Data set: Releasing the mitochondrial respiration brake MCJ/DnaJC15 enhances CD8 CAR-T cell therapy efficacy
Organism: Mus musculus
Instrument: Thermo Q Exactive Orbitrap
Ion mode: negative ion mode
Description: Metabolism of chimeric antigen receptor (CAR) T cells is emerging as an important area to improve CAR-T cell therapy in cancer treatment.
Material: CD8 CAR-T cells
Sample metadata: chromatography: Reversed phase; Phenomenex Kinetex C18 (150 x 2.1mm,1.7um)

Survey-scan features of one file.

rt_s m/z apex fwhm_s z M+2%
48 98.964 1.4e5 2 - -
48 227.960 1.3e5 2 - -
48 259.022 1.2e5 7 - -
48 272.829 1.1e5 1 - -
48 336.859 1.0e5 1 - -
48 273.827 8.9e4 1 - -
48 266.873 7.5e4 2 - -
48 238.891 6.9e4 2 - -
48 252.843 6.3e4 1 - -
48 154.895 2.5e5 2 - -
48 212.901 1.6e5 2 - -
48 186.930 1.5e5 2 - -
48 213.899 1.2e5 2 - -
48 134.895 1.1e5 2 - -
48 179.883 1.1e5 1 - -
48 200.881 1.0e5 1 - -
48 214.896 7.6e4 1 - -
48 188.856 6.3e4 2 - -
48 154.919 5.8e4 2 - -
48 274.825 5.6e4 1 - -
49 212.911 2.2e5 2 - -
49 137.036 1.6e5 2 - -
49 267.871 7.7e4 2 - -
49 126.965 3.7e5 6 - -
49 160.939 3.4e5 11 - -
49 165.837 2.1e5 3 - -
49 141.017 1.9e5 1 - -
49 162.934 1.4e5 10 - -
49 241.856 1.3e5 2 - -
49 261.914 6.3e4 5 - -
49 193.927 2.5e5 5 - -
49 160.954 6.1e4 8 - -
50 177.968 5.0e5 2 - -
50 221.958 5.0e5 2 - -
50 207.942 3.9e5 12 1 -
50 163.953 3.8e5 13 - -
50 206.944 3.2e5 9 - -
50 222.956 1.7e5 18 - -
50 176.970 1.6e5 18 - -
50 208.940 1.3e5 3 - -
50 130.965 8.9e4 15 - -
50 275.930 7.7e4 5 - -
50 166.013 5.6e4 1 - -
50 281.014 1.4e5 1 - -
50 161.937 1.1e5 5 - -
50 162.955 1.1e5 6 - -
50 119.963 1.0e5 6 - -
50 165.005 9.9e4 1 - -
50 152.978 9.2e4 2 - -
50 174.970 6.1e4 10 - -
50 327.878 5.6e4 4 - -
50 80.917 3.2e5 1 - -
50 197.963 2.1e5 2 - -
50 180.973 1.1e5 2 - -
51 274.932 6.9e4 5 - -
51 83.025 4.3e5 10 - -
51 218.960 1.1e5 11 - -
51 102.957 7.9e4 5 - -
51 173.869 5.9e4 3 - -
51 141.017 2.7e5 3 - -
51 228.960 1.7e5 4 - -
51 289.946 6.2e4 11 - -
51 80.917 3.1e5 12 - -
51 190.859 5.8e4 5 - -
52 160.936 1.8e5 4 - -
52 100.934 1.2e5 9 - -
52 146.966 8.4e4 4 - -
52 144.923 6.8e4 7 - -
52 110.985 5.7e4 11 - -
52 662.102 4.8e5 2 1 6
52 163.840 2.3e5 5 - -
52 540.054 9.9e4 2 - -
52 127.001 4.5e5 21 - -
53 216.031 1.3e5 2 - -
53 382.075 3.0e5 2 1 -
53 164.900 1.0e5 2 - -
53 162.903 1.5e5 2 - -
54 547.957 2.4e5 15 1 -
54 111.020 1.2e5 1 - -
54 78.959 2.6e5 3 - -
54 98.025 2.3e5 6 - -
54 242.078 1.1e5 1 - -
54 372.106 1.0e5 1 - -
54 330.096 6.0e4 7 - -
54 279.039 5.7e5 1 - -
54 243.062 5.1e5 1 - -
54 248.054 3.7e5 1 - -
54 129.019 3.4e5 2 - -
54 75.009 3.2e5 8 - -
54 279.016 2.9e5 2 1 -
54 306.058 1.9e5 1 - -
54 281.036 1.9e5 1 - -
54 173.046 1.6e5 1 - -
54 293.032 1.6e5 2 - -
54 292.034 1.6e5 2 - -
54 212.090 1.5e5 2 - -
54 283.164 1.4e5 1 - -
54 352.064 1.3e5 1 - -
54 364.105 1.1e5 2 - -
54 163.040 1.1e5 1 - -
54 354.076 9.7e4 1 - -
54 363.107 8.1e4 1 - -
54 386.122 7.4e4 1 - -
54 232.013 6.4e4 2 - -
54 307.047 6.1e4 2 - -
54 177.968 6.0e5 5 - -
54 312.085 2.2e5 2 1 -
54 278.018 1.7e5 2 1 37
54 85.030 9.5e4 3 - -
54 178.966 6.9e4 16 - -
54 306.049 5.5e4 2 - -
55 83.025 4.2e5 4 - -
55 220.960 3.9e5 19 - -
55 140.012 2.7e5 11 - -
55 268.987 1.0e5 2 - -
55 258.958 1.8e5 2 1 58
55 250.046 6.8e4 2 - -
55 78.919 2.9e5 5 - -
55 120.032 1.4e5 6 - -
56 141.017 3.5e5 5 - -
56 232.975 9.4e4 12 - -
56 306.938 7.3e4 2 - -
56 178.978 5.5e5 2 1 3
56 228.960 4.9e5 2 - -
56 192.993 2.7e5 2 - -
56 202.987 1.8e5 13 1 -
56 176.950 1.4e5 17 - -
56 217.003 1.2e5 11 - -
56 182.955 1.0e5 2 - -
56 242.976 9.6e4 2 - -
56 200.965 9.6e4 2 - -
56 146.966 9.5e4 3 - -
56 103.040 3.1e5 5 - -
56 207.009 1.9e5 3 - -
56 106.993 7.8e4 2 - -
56 141.017 3.2e5 4 - -
56 116.035 7.7e4 57 - -
56 384.106 6.9e4 2 - -
57 221.958 5.7e5 19 - -
57 221.025 7.9e4 3 - -
57 184.944 9.8e4 4 - -
57 378.134 6.9e4 2 - -
57 78.959 6.0e5 3 - -
57 131.035 1.5e5 2 - -
58 194.946 2.4e5 2 - -
58 121.030 2.0e5 5 1 -
58 346.056 1.3e5 8 1 -
58 164.957 2.7e5 3 - -
58 216.981 8.5e4 2 - -
58 199.893 2.1e5 11 - -
58 127.040 1.8e5 3 - -
59 213.908 1.7e5 14 - -
59 198.895 1.2e5 9 - -
59 154.905 1.0e5 11 - -
59 83.050 5.9e4 3 - -
59 212.910 1.6e5 12 - -
59 155.903 1.0e5 11 - -
59 115.040 5.8e5 2 1 -
59 126.965 3.9e5 8 - -
59 78.919 2.7e5 3 - -
60 267.073 1.1e5 2 - -
60 214.906 7.0e4 12 - -
60 125.024 2.2e5 3 1 -
60 187.061 9.1e4 4 - -
60 98.974 5.9e4 17 - -
60 176.936 3.8e5 2 - -
60 75.009 2.2e5 4 - -
60 333.092 6.6e4 2 - -
61 218.103 4.0e5 2 1 -
61 297.870 6.5e4 10 - -
61 194.947 4.6e5 9 - -
61 145.051 3.1e5 3 1 -
61 140.012 1.5e5 2 - -
61 174.947 1.2e5 17 - -
61 176.936 3.6e5 6 - -
61 157.051 6.6e4 7 - -
61 232.065 1.2e5 2 1 -
61 133.014 1.1e5 15 - -
62 238.892 1.0e5 5 - -
62 164.957 3.1e5 6 - -
62 78.919 2.7e5 2 - -
63 196.895 2.6e5 4 - -
63 328.045 4.2e5 2 1 -
63 126.965 3.4e5 1 - -
63 98.025 1.9e5 10 - -
63 120.032 1.5e5 5 - -
63 203.002 5.5e4 2 - -
63 198.918 1.3e5 17 - -
63 168.067 5.8e4 6 - -
64 356.112 6.0e4 2 - -
64 196.895 2.7e5 1 - -
64 314.905 1.3e5 14 - -
64 201.077 8.0e4 5 - -
64 219.563 6.2e4 2 2 -
64 116.929 4.9e5 21 - -
65 165.019 5.6e5 4 1 -
65 129.056 3.8e5 6 - -
66 164.957 3.0e5 4 - -
66 216.928 2.6e5 20 - -
66 159.066 1.9e5 3 - -
